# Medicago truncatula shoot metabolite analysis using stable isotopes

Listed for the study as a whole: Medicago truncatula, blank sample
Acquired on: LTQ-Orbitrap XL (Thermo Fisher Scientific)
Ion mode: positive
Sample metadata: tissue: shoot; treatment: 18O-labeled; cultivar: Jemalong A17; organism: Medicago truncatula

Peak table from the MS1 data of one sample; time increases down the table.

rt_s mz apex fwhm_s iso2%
1799 965.535 7.2e5 11 -
1802 420.223 7.9e5 9 16
1804 396.223 9.6e5 11 12
1850 676.282 9.0e5 9 26
1859 470.260 5.3e6 10 13
1859 475.216 1.8e6 10 10
1878 470.260 1.3e7 11 14
1878 475.216 4.7e6 9 12
1878 345.155 1.4e6 9 6
1878 922.487 1.2e6 9 30
1878 472.207 8.7e5 9 -
1878 363.165 8.6e5 11 10
1878 217.073 7.8e5 13 -
1894 482.260 1.2e6 9 12
1894 465.234 9.6e5 9 11
1910 470.260 1.5e6 11 12
1919 482.260 7.9e5 9 -
1929 484.276 2.4e7 10 14
1929 489.231 7.2e6 10 12
1929 950.518 3.1e6 9 32
1929 955.474 1.2e6 9 31
1929 719.344 7.5e5 7 -
1936 273.053 1.3e6 9 4
1965 592.332 4.5e6 11 15
1965 590.328 2.4e6 11 -
1965 597.287 1.9e6 11 12
1965 575.306 1.5e6 11 12
1965 595.283 9.7e5 11 -
1967 573.301 7.1e5 11 -
1981 484.276 2.6e6 12 12
1981 489.231 7.9e5 12 11
1992 1051.572 5.8e6 14 44
1992 1049.567 2.9e6 14 -
1992 1047.564 8.7e5 11 -
1997 316.285 1.4e6 9 -
2009 949.539 8.5e6 11 38
2009 947.535 4.3e6 11 -
2009 943.527 1.7e6 11 80
2013 484.276 1.3e6 11 12
2086 1035.540 1.3e6 14 31
2086 1033.536 7.7e5 12 -
2095 947.524 1.0e6 12 36
2120 199.181 1.4e6 14 2
2132 1076.073 1.4e6 13 24
2132 1075.071 1.1e6 13 -
2147 1075.571 2.2e7 16 45
2147 1073.567 1.1e7 16 -
2147 1071.563 3.5e6 16 -
2147 1069.559 2.1e6 16 -
2147 119.508 1.4e6 16 -
2147 119.620 7.7e5 11 -
2158 496.340 9.3e5 36 5
2189 249.206 1.8e6 18 1
2189 271.188 1.5e6 18 1
2190 694.402 8.0e5 10 20
2194 432.239 5.0e6 16 3
2195 387.181 7.2e6 11 2
2195 404.207 6.4e6 13 2
2195 409.163 2.7e6 13 2
2195 790.381 1.4e6 9 13
2195 795.336 1.0e6 9 12
2228 1161.571 3.9e6 14 34
2228 1159.567 2.1e6 14 -
2262 929.514 1.2e6 11 47
2273 476.278 1.9e6 10 5
2419 518.325 2.9e6 13 6
2424 478.294 3.0e6 13 6
2453 497.312 1.7e6 12 10
2453 532.349 1.1e6 12 10
2460 358.368 1.5e6 10 2
2472 478.294 1.2e6 13 5
2473 518.325 1.7e6 15 6
2483 374.363 1.7e6 11 3
2512 213.149 9.7e5 13 -
2512 215.153 9.3e5 13 -
2531 589.428 1.1e6 13 9
2533 587.424 8.9e5 13 -
2547 740.524 1.3e6 244 -
2627 454.293 2.1e6 15 5
2636 495.341 7.2e5 12 -
2644 473.328 1.0e6 11 -
2653 520.341 2.7e6 18 6
2653 884.595 1.7e6 11 12
2662 840.569 2.9e6 12 12
2669 796.543 4.2e6 12 12
2669 801.498 8.9e5 12 10
2679 752.516 5.5e6 12 11
2679 757.472 1.1e6 12 11
2687 708.490 5.6e6 10 9
2687 713.446 1.1e6 11 9
2695 669.420 8.0e5 12 8
2697 664.464 4.5e6 12 8
2706 620.438 2.7e6 11 7
2715 576.412 1.6e6 11 5
2717 338.342 1.1e6 84 -
2724 532.385 1.1e6 11 3
2747 520.341 1.3e6 25 6
2760 843.488 8.0e5 16 21
2782 757.526 1.1e6 51 -
2784 775.536 3.1e6 56 20
2784 959.571 2.6e6 67 29
2784 937.590 1.0e6 53 29
2786 335.258 7.3e5 56 -
2788 613.483 1.1e7 53 13
2788 595.473 7.6e5 55 11
2794 784.586 7.7e5 455 -
2795 954.616 5.6e6 60 32
2795 758.570 5.4e6 525 8
2807 763.489 7.6e5 46 12
2838 770.579 1.2e6 82 19
2849 591.499 9.8e5 85 -
2853 771.505 7.8e5 12 19
2863 714.508 2.8e6 128 -
2872 638.440 1.2e6 31 10
2913 787.500 8.3e5 13 23
2915 827.493 1.8e6 13 22
2915 822.537 8.7e5 13 22
2930 310.311 7.8e5 31 2
2942 688.526 1.2e6 26 13
2970 825.477 2.2e6 11 21
2970 820.522 9.1e5 11 21
3034 609.297 2.9e6 29 8
3036 607.293 7.5e5 29 -
3081 280.264 5.7e6 12 2
3089 734.567 1.5e6 28 73
3111 829.508 2.1e6 19 21
3111 824.553 1.4e6 21 21
3124 960.663 1.4e6 43 17
3126 965.618 1.0e6 45 -
3166 734.568 2.4e6 33 76
3191 961.587 9.6e5 25 26
3191 956.632 9.1e5 23 27
3227 798.522 1.2e6 59 -
3234 613.483 1.7e6 33 11
3236 820.594 7.1e5 25 -
3250 792.563 4.1e6 43 23
3252 797.518 2.3e6 59 -
3295 811.498 2.5e6 25 23
3295 806.543 9.9e5 19 21
3300 282.279 9.6e6 15 2
3314 628.196 9.3e5 13 26
3413 1121.624 2.0e6 9 39
3413 1116.669 9.6e5 14 -
3415 569.298 5.6e6 6 -
